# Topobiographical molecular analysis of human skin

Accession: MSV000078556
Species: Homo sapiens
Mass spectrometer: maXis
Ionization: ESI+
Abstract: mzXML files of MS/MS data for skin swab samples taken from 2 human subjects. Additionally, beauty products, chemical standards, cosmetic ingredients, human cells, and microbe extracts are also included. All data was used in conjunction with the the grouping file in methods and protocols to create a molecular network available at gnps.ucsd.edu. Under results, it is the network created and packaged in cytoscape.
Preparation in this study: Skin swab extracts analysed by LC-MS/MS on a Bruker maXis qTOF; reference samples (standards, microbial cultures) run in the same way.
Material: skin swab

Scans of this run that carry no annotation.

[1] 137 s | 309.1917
#m/z,intensidad
112.0868,140
113.0907,69
115.0842,94
119.0487,151
120.0804,280
121.0797,101
132.0792,76
136.0759,1000
137.0796,106
157.1096,83
172.1060,87
175.0853,71
183.1442,71
184.8822,71
193.0988,85
197.1033,92
210.1591,87
220.8148,69
225.1696,261
226.1353,69
227.1201,69
227.1740,89
240.1071,80
242.1642,99
242.1964,170
247.1010,71
253.1628,83
274.0912,78
274.8283,438
275.1632,245
299.2066,96
303.2532,69
307.1472,80

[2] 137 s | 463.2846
#m/z,intensidad
120.0812,639
136.0759,1000
140.0829,446
145.1020,313
157.1067,518
176.0258,350
193.0932,506
197.0999,747
221.0986,337
225.1708,675
242.1567,410
251.1228,651
252.1242,566
254.1440,313
266.1957,350
274.0714,337
278.1135,325
288.0373,313
322.7176,313
326.2293,434
330.2189,350
336.6891,325
357.2348,313
370.1610,446
425.2615,325
433.6715,398
438.2930,796
446.2875,337
449.2673,458
455.5526,398
460.8863,313

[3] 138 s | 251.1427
#m/z,intensidad
105.0697,167
109.1004,167
111.0404,206
114.9806,206
116.0702,198
123.0770,175
125.0903,214
143.0352,206
149.0620,183
150.0657,167
151.1100,167
160.1077,222
170.0676,214
171.1116,167
173.0813,603
173.1254,167
175.9783,230
181.0897,190
183.1128,222
194.1304,175
199.0986,294
201.0335,190
205.1376,222
213.1675,167
215.1214,317
216.1206,190
217.1054,1000
221.0670,206
223.0868,167
229.0560,230
231.0624,183
233.0847,167
233.1254,595
234.1313,175
236.1100,214
249.0725,175

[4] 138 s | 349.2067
#m/z,intensidad
91.0612,488
105.0310,581
119.0734,512
120.0779,488
129.0980,442
130.0646,512
132.1044,512
145.0757,488
151.1077,512
153.0570,512
166.0824,512
175.0984,442
183.1532,1000
185.0829,581
187.0214,465
199.1070,465
202.0525,558
216.2003,628
219.0926,558
237.0856,512
247.1495,488
249.0254,488
269.1592,488
288.1655,535
298.1949,581
300.0622,465
310.1653,488
313.0891,465
320.1224,512
321.1407,512
330.2261,512
330.6526,628
331.1409,488
332.6623,465
332.8618,488
346.2232,581

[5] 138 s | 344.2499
#m/z,intensidad
105.0334,701
106.0372,76
118.0644,63
121.0319,63
129.0981,97
133.0858,425
156.0753,63
156.0976,63
159.0924,63
163.0755,1000
164.0785,147
165.0865,60
166.0850,66
175.0931,58
177.1104,213
178.1119,60
185.0815,94
195.1207,71
199.1825,58
200.0480,73
200.0874,58
211.0825,66
214.0800,63
240.1848,68
267.0983,66
267.1243,58
282.1988,63
307.1000,58
310.1762,58
311.1325,68
321.1656,60
327.2007,365
328.2060,79
328.2526,58
331.6657,58
342.2795,66

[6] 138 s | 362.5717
#m/z,intensidad
105.0335,392
132.0883,106
138.0523,106
143.1191,166
163.0750,1000
164.0811,161
165.1002,106
171.1111,295
177.0005,120
185.1626,189
186.0845,120
186.1523,115
187.0894,111
195.0013,124
200.0508,115
200.1464,115
204.1352,111
211.0333,106
213.1617,240
216.0600,120
221.0541,129
233.1314,129
239.1228,106
243.1294,161
282.0518,157
288.1283,106
295.2015,111
305.1553,346
311.3640,111
315.6980,106
340.7179,143
352.1905,129
353.1053,120
357.2130,111
357.9303,138
359.7289,111

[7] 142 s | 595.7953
#m/z,intensidad
129.1053,320
130.0495,297
157.0631,406
175.1164,273
210.0868,227
240.0996,367
241.0775,336
251.1255,1000
254.0791,312
261.1589,227
280.1003,234
281.1380,227
283.1522,445
288.2069,227
298.1948,312
323.1431,266
328.1180,422
337.1027,414
345.2102,219
358.7169,227
411.7289,242
416.2316,219
435.2704,328
436.2733,281
446.2386,320
456.2513,219
465.1452,219
471.7378,328
487.2024,281
505.2286,219
516.2693,258
518.3030,289
532.5652,219
563.3687,453
564.3595,297
593.5045,242

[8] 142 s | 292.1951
#m/z,intensidad
99.0463,184
101.0210,139
103.0556,184
104.0700,1000
105.0753,291
108.0892,146
115.0612,158
120.0785,139
121.9085,127
122.0790,418
123.0439,139
123.0880,152
129.1049,133
130.0473,222
145.0828,133
147.0654,177
163.0715,127
171.1015,133
200.0986,177
217.0694,139
230.0812,152
234.1130,139
234.1495,165
239.1259,146
248.0599,146
248.1602,127
249.0266,120
255.1498,184
256.1385,171
270.1878,120
272.1392,152
274.1240,158
274.1664,703
275.1624,133
285.0551,120

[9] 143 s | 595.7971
#m/z,intensidad
159.0829,91
204.1153,102
207.1323,171
243.0436,98
249.1541,105
254.0721,149
261.0593,233
269.1299,95
283.1484,273
299.0902,95
323.1228,95
329.2115,124
337.1029,251
338.1079,189
409.1846,1000
410.1848,309
411.1294,240
411.1854,135
425.1794,102
435.2721,167
465.7525,98
469.4779,98
477.2430,95
478.1426,98
486.2287,95
501.2039,102
504.7997,116
516.7709,102
540.3159,98
546.4107,109
550.5411,105
551.0451,95
572.2776,109
591.3026,98
593.6983,98
594.2393,98

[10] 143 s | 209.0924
#m/z,intensidad
95.0873,667
105.0323,430
105.0677,290
109.0983,258
115.0538,441
121.0654,484
123.0813,893
124.0842,387
125.0968,258
125.1370,269
133.1026,409
135.1169,1000
141.0659,269
142.0761,333
146.9931,247
149.0603,979
149.0945,441
150.0584,258
150.0974,484
152.1530,247
156.0876,269
161.1289,871
163.0801,247
165.1293,247
172.1274,247
177.0640,280
179.1420,473
181.0442,258
189.1303,548
190.1243,247
193.0811,247
193.1232,387
194.1913,322
207.0317,269
207.0977,495
207.1376,376

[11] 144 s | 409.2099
#m/z,intensidad
90.0546,234
109.0284,216
115.0484,261
120.0831,252
121.0363,207
124.0374,324
136.0723,225
139.0868,207
147.0666,225
148.1089,216
160.0810,234
181.0121,216
203.0457,207
207.1204,234
209.0651,225
232.0595,225
248.0818,216
250.0717,865
251.0565,261
251.1053,712
253.1030,207
263.0743,252
267.1166,207
268.0767,1000
269.1527,261
279.0923,414
296.0698,216
296.1999,216
302.1323,207
313.0820,207
313.1700,207
327.1439,207
350.6882,207
352.1867,225
385.2469,288
386.2594,225

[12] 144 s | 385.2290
#m/z,intensidad
112.0841,36
119.0864,29
120.0813,112
133.0848,76
136.0763,190
137.0819,40
149.0972,63
155.0816,35
163.1131,46
171.1152,31
177.1076,37
189.1246,55
193.0966,34
197.1004,74
207.1376,318
208.1406,57
214.1260,46
222.0810,37
225.1488,108
239.1093,85
265.1642,55
285.1835,36
299.2216,42
309.1805,42
329.2258,30
333.6876,106
334.1862,34
347.6840,103
348.1857,46
371.2280,1000
372.2289,40
377.1928,38
379.2130,35
382.8731,29
383.0219,32
383.1992,49

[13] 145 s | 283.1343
#m/z,intensidad
97.0636,231
102.0669,330
107.0520,220
118.0925,253
128.0654,275
129.1049,264
130.0759,231
135.1174,275
137.1310,253
140.0616,275
142.0595,220
143.0566,253
145.9631,253
147.1136,264
167.1043,220
170.0597,220
179.0039,242
179.1789,231
199.0115,286
207.0717,319
209.1168,231
211.1430,231
218.0988,319
223.0997,253
234.1129,242
236.1251,308
241.0268,231
243.0683,242
243.2203,275
245.1280,297
245.1529,253
247.0975,297
259.0826,506
265.1424,242
275.0299,253
281.1390,1000

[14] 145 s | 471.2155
#m/z,intensidad
120.0810,857
140.0466,821
147.0678,429
148.0822,518
155.0675,768
159.0803,446
202.0524,464
211.1170,464
227.1798,732
231.1470,536
243.0859,1000
244.1266,714
296.1621,464
313.0749,553
320.1017,464
348.0865,446
349.1817,536
353.1500,464
355.2349,446
370.2067,607
385.2032,536
385.2344,446
408.2141,536
409.4363,571
412.2453,464
418.1443,553
423.0540,482
424.0647,464
425.2407,446
445.2545,464
446.7199,500
457.9133,482
461.9045,464
465.5654,536
468.1646,607
469.2193,464

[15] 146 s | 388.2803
#m/z,intensidad
115.0932,17
123.0902,15
133.0858,394
134.0906,31
146.0664,15
147.0826,17
152.0844,15
175.0925,47
177.1129,208
178.1146,37
179.1310,15
185.1417,17
194.1192,15
195.1248,16
199.1097,15
209.1561,34
221.1371,97
226.0813,15
229.1140,17
260.1061,28
260.1552,15
265.1636,29
283.1721,26
309.1963,31
316.1255,15
327.2043,87
328.2039,24
334.1913,24
334.6938,30
348.1608,17
369.6560,20
371.2286,1000
372.0454,19
372.2306,187
373.2315,38
376.6927,15

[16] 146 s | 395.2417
#m/z,intensidad
114.0992,14
117.0899,14
136.0746,28
195.1268,13
197.0585,13
200.1351,17
229.1165,13
234.1464,14
237.1296,21
254.1621,49
256.1512,13
266.1252,15
281.8247,16
321.1691,16
328.6976,14
333.6912,31
339.1745,15
360.1078,13
365.8582,13
373.2369,36
374.1962,13
375.2123,13
379.3215,15
384.2029,13
386.7189,31
387.8224,13
388.8685,17
390.8905,13
391.1893,16
393.1167,21
393.2091,1000

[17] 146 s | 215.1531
#m/z,intensidad
93.0682,260
95.0860,289
99.0423,221
105.0473,212
109.1042,212
113.0968,221
137.0611,356
137.0962,192
140.9502,192
141.0895,183
147.0388,192
154.1225,279
155.1048,1000
156.1101,423
179.1044,192
181.0469,192
197.1318,240
210.0062,212

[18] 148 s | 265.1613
#m/z,intensidad
105.0692,199
109.0256,242
111.0442,253
115.0548,215
117.0692,183
129.0692,226
133.0636,220
141.0737,167
157.0624,183
158.9926,204
159.1165,317
170.0390,161
173.0983,188
175.0748,500
181.0629,237
183.1146,161
185.1315,323
187.1127,430
189.0901,215
193.0870,1000
194.0928,237
198.0702,177
199.1090,204
201.1251,177
202.1269,172
203.1046,220
206.0699,258
211.1125,366
212.0668,210
217.1196,215
219.1378,194
227.0736,387
229.1231,473
230.1234,220
247.1288,430
251.0767,247

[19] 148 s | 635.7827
#m/z,intensidad
95.0642,381
129.1037,440
175.1212,440
254.0779,488
256.0908,417
265.1436,928
268.0992,500
271.1752,476
296.0852,345
321.1315,524
323.1434,440
337.1061,619
365.1402,655
367.1526,357
377.1522,452
405.7313,357
414.2220,405
435.2654,785
436.2665,595
440.1799,393
445.7365,524
450.7487,500
471.7361,833
480.2492,666
494.7521,714
527.7581,345
537.7584,1000
538.2637,678
557.5004,345
563.3620,464
564.3672,464
575.3688,369
632.2840,452
633.0792,429
633.5045,369
633.7948,488

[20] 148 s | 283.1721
#m/z,intensidad
91.0707,116
99.0404,112
109.0659,98
119.0885,107
152.0623,98
153.1209,135
159.0024,102
166.0363,126
169.1069,107
172.0591,246
193.1288,102
201.1181,126
202.0582,107
205.0197,102
212.1121,112
218.0758,112
219.0719,102
225.1137,107
227.0736,116
227.0990,107
228.0679,112
229.1291,121
233.0767,116
236.0804,214
237.2142,102
242.1610,116
245.1810,126
247.0588,107
247.1375,181
251.0857,219
252.0909,121
259.0777,102
260.0868,116
265.1396,177
280.0850,107
281.1368,1000

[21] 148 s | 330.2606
#m/z,intensidad
95.0855,83
105.0335,213
107.0511,126
107.0725,83
120.0103,91
120.0779,91
121.0647,83
130.0862,83
137.0578,123
144.0636,103
146.0953,87
149.0593,1000
150.0635,296
171.1488,166
175.1510,87
176.0785,83
176.1075,103
178.0735,99
185.1634,103
197.1143,91
199.1495,87
206.0715,99
207.1061,83
213.1646,115
227.0810,83
230.9959,91
231.1712,134
242.0774,83
243.0839,107
265.1197,83
265.8713,87
295.1361,83
297.0800,87
303.1250,87
308.1305,91
312.1012,123

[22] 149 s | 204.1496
#m/z,intensidad
75.0554,46
102.9728,48
103.0532,155
104.0526,63
120.0799,1000
121.0844,210
127.0760,53
129.1017,312
130.0863,85
131.0460,48
132.1027,48
139.0000,75
141.9576,48
144.0762,51
147.1103,89
149.0962,111
152.0426,56
152.1407,51
155.0881,51
160.9894,53
161.9900,58
177.0560,58
183.0697,48
184.0556,157
187.0544,56
187.0920,60
188.1160,56
189.0942,48
191.0740,70
193.0628,157
202.0553,53

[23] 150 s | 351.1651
#m/z,intensidad
110.0709,632
120.0811,684
130.0510,658
142.0571,553
144.0954,579
151.0342,553
151.0978,1000
153.0914,658
165.0564,579
165.0820,605
171.0257,658
171.1021,789
175.0299,579
185.1055,579
187.0159,658
193.0541,632
194.0666,658
195.0650,684
200.7741,605
205.1151,684
208.1145,579
221.0836,553
224.0541,605
235.1149,684
255.0608,684
256.0843,605
256.9186,605
273.0616,605
276.1588,605
280.1282,658
284.1426,658
295.1536,605
307.1888,605
334.1725,948
343.1996,553
349.1186,658

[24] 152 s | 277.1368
#m/z,intensidad
103.0522,340
104.0552,74
105.0718,71
107.0437,71
115.0439,67
119.0387,88
120.0807,1000
123.0814,71
125.0903,64
135.0804,81
136.0621,67
139.0751,64
143.0899,77
144.9655,64
157.0605,94
161.0148,81
166.0861,667
177.0905,77
179.1391,71
181.1192,67
185.0914,128
186.0915,135
188.0970,64
193.0183,98
203.1195,71
213.0950,74
216.1315,128
219.0726,67
231.1105,603
232.1189,108
240.1293,84
242.0342,81
250.0714,74
269.0157,67
272.0835,74
275.2310,71

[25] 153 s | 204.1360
#m/z,intensidad
105.0350,47
106.0420,55
110.0306,40
113.0756,59
124.0450,40
132.1030,125
140.9808,45
143.1046,38
144.1048,40
157.9837,43
158.1174,1000
159.1213,132
160.1197,30
160.9011,43
161.1029,40
161.1311,26
169.0861,38
181.9522,47
183.0885,53
186.1080,40
187.0593,47
202.1796,45

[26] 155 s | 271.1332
#m/z,intensidad
91.0555,676
105.0388,730
116.0701,622
120.0850,703
127.0728,595
132.0906,757
140.0569,514
150.0437,514
152.0574,622
153.0648,541
165.0692,892
169.0603,514
169.0914,622
174.0894,757
180.0690,514
183.0792,838
185.1390,568
197.0361,595
207.1003,703
209.1283,514
209.1542,541
210.0683,568
211.0044,568
211.0725,649
213.0368,730
213.0861,514
215.1081,595
223.0599,568
228.0107,514
236.0793,784
239.0720,622
247.0273,1000
248.0324,595
249.0626,730
251.1289,595
265.1261,568

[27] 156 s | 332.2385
#m/z,intensidad
91.0517,72
94.0356,75
105.0323,431
110.0348,72
121.0385,72
121.9633,72
122.0424,69
128.0632,69
132.0244,98
132.1066,78
135.8881,72
147.0798,65
149.0610,1000
150.0646,131
163.0732,85
169.1224,72
173.1282,408
173.1594,82
201.1195,157
209.0478,82
209.1226,75
211.0824,78
213.0514,75
214.1033,72
225.0899,69
231.0600,72
242.1022,98
245.1841,82
259.1513,69
265.0744,72
287.1941,72
293.1791,85
296.1814,203
298.2129,85
313.1437,69
315.1599,88

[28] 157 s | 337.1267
#m/z,intensidad
95.0854,97
101.0617,113
108.9819,89
111.0403,145
111.1179,85
124.0074,117
127.0325,105
131.1075,93
133.0498,89
149.0978,93
151.0855,93
155.0694,149
170.0442,89
172.0647,113
173.0811,153
180.0636,101
181.0602,109
183.1558,101
199.1004,121
202.9890,97
203.1080,101
208.0944,93
216.0657,89
217.1057,1000
233.0766,93
233.1161,97
237.1345,89
261.1305,137
269.0906,113
272.8907,97
280.9341,93
298.2016,97
300.8582,105
321.1451,145
323.1725,125
335.2164,97

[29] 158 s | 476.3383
#m/z,intensidad
98.9770,12
133.0854,212
159.1129,12
175.0960,24
177.1116,199
201.1272,11
215.1022,16
219.1212,19
221.1378,155
222.1451,16
224.1511,13
224.1838,12
238.1091,11
247.1337,15
265.1655,42
279.1339,12
283.1750,27
309.1907,61
310.1920,16
327.2018,25
353.2184,19
371.2292,60
372.2311,13
389.7079,12
397.2416,13
415.2532,105
416.2570,17
441.2658,15
455.9241,11
459.2791,1000
460.2817,171
460.7214,11
461.2845,39
466.2649,14
474.2953,14
474.7570,12

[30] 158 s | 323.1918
#m/z,intensidad
99.0423,65
101.0589,104
107.0354,65
108.0664,55
111.0446,93
111.1178,84
122.0929,60
127.0369,60
155.0676,76
162.1900,65
163.0495,71
165.1279,57
173.0798,207
189.0799,79
192.9104,57
199.0657,57
199.0966,147
212.1149,68
217.1072,1000
218.1104,101
219.1001,87
221.1338,74
228.1068,65
231.1197,57
242.0959,71
243.1055,65
245.0439,63
247.1024,60
261.1327,166
277.1476,84
285.2866,68
303.1526,57
305.1548,90
307.1887,60
321.1280,87
321.1746,63

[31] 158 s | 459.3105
#m/z,intensidad
89.0592,43
112.0849,47
113.0164,45
131.0724,103
132.0746,47
133.0855,1000
134.0881,95
151.0415,41
173.0599,45
175.0981,98
177.1118,464
178.1132,138
197.0556,41
215.1380,74
216.9141,41
217.0781,55
219.1221,62
221.1370,157
222.1355,90
233.0735,45
239.1472,81
264.9998,45
265.1605,102
275.0793,41
283.1728,45
309.1888,69
311.1954,41
327.1931,71
337.1742,43
347.1596,48
371.2269,69
372.2453,45
387.7087,43
411.7149,43
413.2228,45
415.2500,84

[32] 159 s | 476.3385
#m/z,intensidad
94.0606,82
110.0697,82
111.0759,79
115.0868,79
123.0769,88
127.0414,85
129.1003,119
130.0895,76
133.0846,371
175.0745,79
175.0973,76
177.1131,337
178.1204,134
211.0781,76
221.1346,185
228.0977,76
233.0796,94
242.1577,82
249.1141,128
251.1382,79
265.1651,258
267.1583,167
279.1366,103
309.1930,106
320.1035,94
323.1068,82
327.0934,76
327.1962,106
339.1559,91
371.2242,161
415.2490,219
426.2252,91
441.2653,100
459.2786,1000
460.2840,207
460.5080,76

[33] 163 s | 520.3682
#m/z,intensidad
105.0330,14
131.0701,27
133.0864,167
175.0983,37
177.1116,207
178.1144,24
181.0642,12
219.1058,32
221.1379,108
229.1274,12
240.1539,17
259.0861,12
265.1655,68
266.1609,17
281.1352,12
283.1743,18
309.1897,32
310.1968,19
312.1739,15
327.2090,16
343.1039,17
353.2166,27
357.1741,18
371.2325,14
397.2420,26
398.2402,17
415.2569,52
416.2553,21
417.2667,12
459.2791,49
485.2940,14
503.3053,1000
504.3117,291
504.4111,12
505.3113,64
517.2293,12

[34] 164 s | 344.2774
#m/z,intensidad
105.0336,357
120.1040,51
125.0258,53
132.1031,136
139.0751,51
145.0469,51
147.1003,60
149.0833,55
159.0954,53
160.0524,58
162.9785,51
163.0756,1000
164.0811,226
179.1077,53
180.9746,65
181.0494,309
183.1198,51
183.1478,51
184.1124,62
185.1647,521
186.1673,143
199.0592,78
205.0965,51
213.1603,415
225.1144,51
236.0763,58
241.1471,60
245.1908,145
247.0869,60
274.1799,58
299.2223,58
303.0835,65
309.1763,106
316.1715,55
325.0846,53
329.0563,53

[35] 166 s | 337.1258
#m/z,intensidad
93.0567,272
120.0808,593
123.0814,235
128.0452,235
130.0260,259
141.1178,235
151.0928,272
152.1407,235
153.1282,247
163.1131,296
165.0896,247
169.1003,321
177.0982,1000
194.0444,333
205.0936,556
205.1164,247
207.0660,235
218.0929,284
233.1161,247
245.0657,346
249.1822,284
264.1234,296
271.0806,247
273.0648,272
280.1714,284
280.3079,247
283.0209,321
283.1580,247
283.9951,247
286.0461,247
289.0503,235
297.0696,309
319.0523,272
325.1042,321
335.1400,284
335.1817,321

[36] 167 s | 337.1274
#m/z,intensidad
103.0548,236
118.0752,236
120.0813,1000
121.0822,311
124.0494,208
132.0974,179
137.9681,179
139.0516,208
151.1124,189
169.0836,189
177.1025,906
181.0468,189
187.0893,217
196.9524,198
197.0138,226
201.0390,189
203.0825,198
205.0965,528
210.0811,217
211.0621,208
219.0189,189
219.0689,198
221.0126,226
237.0702,198
261.0496,236
264.1072,236
270.0373,198
272.0883,255
293.0462,198
295.8235,226
296.1689,217
301.0997,236
312.0835,255
318.0799,208
327.0791,217
335.1820,189

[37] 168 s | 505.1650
#m/z,intensidad
123.9764,379
138.0288,397
140.0484,414
152.0230,483
171.1453,397
181.0489,1000
182.0538,586
186.1386,414
201.1320,448
219.0954,431
231.0925,414
239.0943,448
255.0110,500
265.1074,673
265.1389,552
274.0382,379
303.0911,397
324.0734,569
341.0480,466
343.0981,707
345.1103,621
357.0842,414
361.2367,414
374.2422,414
387.7126,483
391.9092,517
407.2344,431
414.0801,448
422.0688,466
432.1018,431
440.7597,414
485.2993,448
486.8819,569
502.1205,983
503.1150,517
503.1865,397

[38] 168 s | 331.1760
#m/z,intensidad
105.0329,164
108.0189,68
109.0235,93
123.1144,74
129.0678,68
136.0133,68
137.0586,81
149.0602,1000
150.0626,146
151.0772,173
152.0598,77
159.0720,74
165.0792,99
166.0003,74
167.0035,74
169.0680,77
181.0509,164
182.0728,74
189.0892,118
199.0760,87
209.1196,77
210.0655,84
212.0338,81
223.0688,71
227.0689,71
253.1242,84
255.1073,102
267.0969,77
285.1176,74
286.0663,71
287.1288,115
302.1494,74
311.0911,87
312.1728,74
313.1445,121
316.1608,81

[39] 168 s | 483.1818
#m/z,intensidad
111.0403,30
116.0679,27
125.0282,25
129.0996,26
133.0291,27
134.0355,30
140.0447,39
151.0384,54
153.0538,113
163.0343,25
181.0488,1000
182.0554,121
183.0572,28
198.1345,26
199.0588,86
200.0638,52
201.9987,26
203.0715,43
207.0671,55
231.0646,69
232.0713,40
241.0715,50
249.0735,57
249.1320,28
265.1001,33
265.1379,44
267.1651,39
270.0634,31
325.0940,94
343.0986,114
343.1579,44
344.0987,37
407.1742,27
432.1900,32
438.8457,27
450.1346,26

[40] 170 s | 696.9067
#m/z,intensidad
136.0753,295
158.0862,213
212.1062,238
226.1185,1000
267.1215,229
297.1244,238
324.1522,573
337.1009,229
341.1838,566
342.1768,459
351.1790,402
354.1884,467
355.1602,541
367.2007,271
371.1177,295
375.1698,262
381.1025,311
383.2092,328
400.1394,311
436.2214,221
452.1914,213
504.2517,262
507.2640,221
510.3272,213
534.2441,361
545.1887,221
566.1720,287
620.3165,221
622.3188,385
637.9561,262
639.8322,459
661.3312,410
682.1474,229
693.7459,246
695.3558,254
695.4039,254
